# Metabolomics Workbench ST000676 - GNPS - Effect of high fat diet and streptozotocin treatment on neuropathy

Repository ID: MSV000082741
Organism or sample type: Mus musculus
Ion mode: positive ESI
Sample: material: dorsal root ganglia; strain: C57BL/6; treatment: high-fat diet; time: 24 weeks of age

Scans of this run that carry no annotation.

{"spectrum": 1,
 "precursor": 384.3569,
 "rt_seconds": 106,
 "masses": [59.0622,88.1126,191.1854,227.1244,265.1866,295.2692,301.1323,302.1408,302.1675,331.3065,343.1949,348.2897,349.3139,366.3212,367.2854,367.3152],
 "heights": [26,4,5,5,5,8,5,19,4,7,100,9,23,7,13,23]}

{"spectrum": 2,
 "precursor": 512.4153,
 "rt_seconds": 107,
 "masses": [89.0584,124.9990,133.0841,177.1099,184.0727,185.0750,186.0774,257.2441,327.2032,494.3506,495.3907,512.4131],
 "heights": [4,5,5,4,87,41,27,4,12,13,48,100]}

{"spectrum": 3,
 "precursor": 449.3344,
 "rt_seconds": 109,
 "masses": [59.0626,120.0913,329.2149,367.1771,390.2637,405.1718,414.2999,431.2695,449.3371],
 "heights": [30,2,12,3,7,5,5,1,100]}

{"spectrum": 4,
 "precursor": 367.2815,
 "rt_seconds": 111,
 "masses": [88.1124,89.1159,97.0990,135.0792,149.0229,149.0576,161.0948,189.1270,203.1435,255.1392,279.1644,280.1066,284.1321,322.3128,326.2084,349.2041,349.3070,367.2804],
 "heights": [40,16,2,2,4,3,2,2,4,2,3,3,2,6,2,2,3,100]}

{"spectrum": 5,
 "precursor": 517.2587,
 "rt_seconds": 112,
 "masses": [59.0645,104.1063,119.0491,119.0845,131.0062,133.0686,151.0766,228.2613,239.0819,256.2903,269.3063,328.2878,334.2953,383.1729,407.3191,457.2791,458.2849],
 "heights": [10,9,5,34,9,14,7,7,9,5,12,50,24,6,12,21,100]}

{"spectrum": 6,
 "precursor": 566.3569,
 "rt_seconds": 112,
 "masses": [59.0640,308.3077,325.2086,367.2845,402.2389,484.1840,508.3040,566.3586],
 "heights": [11,3,2,26,4,2,37,100]}

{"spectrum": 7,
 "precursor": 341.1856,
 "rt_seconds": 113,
 "masses": [60.0462,91.0523,123.1207,129.0565,139.1152,140.1526,152.0576,153.0732,165.0709,211.1820,214.2482,215.0226,215.2576,228.0956,229.0330,229.0391,268.2124,281.1765,323.2936,341.1848],
 "heights": [6,6,5,2,10,5,8,13,20,9,27,3,12,12,6,35,10,33,19,100]}

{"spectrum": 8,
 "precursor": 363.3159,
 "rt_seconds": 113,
 "masses": [97.1064,123.1191,149.0181,149.1348,153.0749,177.1179,215.1457,251.0465,303.2207,304.2297,346.2511,346.2892,363.3176],
 "heights": [2,3,14,4,3,3,5,56,26,5,4,3,100]}

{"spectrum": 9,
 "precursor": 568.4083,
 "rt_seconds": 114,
 "masses": [184.0725,492.3448,510.3554,568.4084],
 "heights": [12,6,100,14]}

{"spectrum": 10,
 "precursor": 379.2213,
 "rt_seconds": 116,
 "masses": [232.0771,250.0821,319.1943,361.2269],
 "heights": [6,10,100,4]}

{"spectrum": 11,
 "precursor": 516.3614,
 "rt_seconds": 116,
 "masses": [104.1086,161.0202,268.2968,327.2899,406.3072,413.2617,457.2896,516.3603],
 "heights": [3,2,5,4,4,5,32,100]}

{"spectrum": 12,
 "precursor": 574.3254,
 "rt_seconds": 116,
 "masses": [149.0225,205.0847,268.3020,279.1591,296.1890,326.3467,516.2756,574.3308],
 "heights": [30,23,5,70,5,4,100,24]}
